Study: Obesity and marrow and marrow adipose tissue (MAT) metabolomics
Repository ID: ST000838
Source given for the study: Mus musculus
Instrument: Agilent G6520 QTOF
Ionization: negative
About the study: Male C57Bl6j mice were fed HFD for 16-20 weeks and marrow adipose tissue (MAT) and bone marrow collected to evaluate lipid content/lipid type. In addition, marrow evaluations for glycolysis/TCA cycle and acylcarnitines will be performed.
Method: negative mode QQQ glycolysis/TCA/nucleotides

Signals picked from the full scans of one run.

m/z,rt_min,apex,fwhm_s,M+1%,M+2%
474.249,17.60,1.3e3,16,-,-
134.892,17.62,1.7e3,22,-,-
504.293,17.65,2.2e3,66,-,-
447.271,17.65,1.4e3,105,-,-
332.919,17.68,1.4e3,203,-,-
473.268,17.73,1.6e3,27,-,-
212.932,17.73,1.5e3,87,-,-
531.304,17.75,1.7e3,53,-,-
290.910,17.77,1.6e3,75,-,-
119.017,17.77,1.4e3,43,-,-
287.923,17.85,3.5e3,9,-,-
299.822,17.87,1.9e3,63,-,-
198.956,17.88,2.5e3,30,-,-
366.908,17.92,2.6e3,13,-,-
287.930,17.93,3.6e3,8,-,-
297.825,17.93,2.5e3,125,-,-
474.254,17.93,1.4e3,23,-,-
270.940,17.95,3.1e3,17,-,-
505.282,17.95,2.1e3,213,-,-
486.257,17.97,1.9e3,122,-,-
257.928,17.97,1.7e3,113,-,-
219.847,17.98,1.9e3,202,-,-
449.293,17.98,1.7e3,145,-,-
248.046,17.98,1.4e3,139,-,-
347.091,18.00,2.0e3,281,-,-
331.107,18.00,1.8e3,76,-,-
250.983,18.00,1.7e3,48,-,-
501.269,18.02,2.8e3,410,-,-
330.926,18.02,2.7e3,15,-,-
529.295,18.02,2.5e3,468,-,-
221.844,18.02,1.5e3,80,-,-
335.906,18.03,1.4e3,127,-,-
287.921,18.07,3.3e3,6,-,-
257.821,18.07,3.3e3,75,-,-
418.232,18.07,1.5e3,44,-,-
221.845,18.07,1.4e3,154,-,-
485.269,18.07,1.4e3,46,-,-
290.912,18.08,1.4e3,9,-,-
447.270,18.08,1.3e3,17,-,-
499.283,18.08,1.3e3,136,-,-
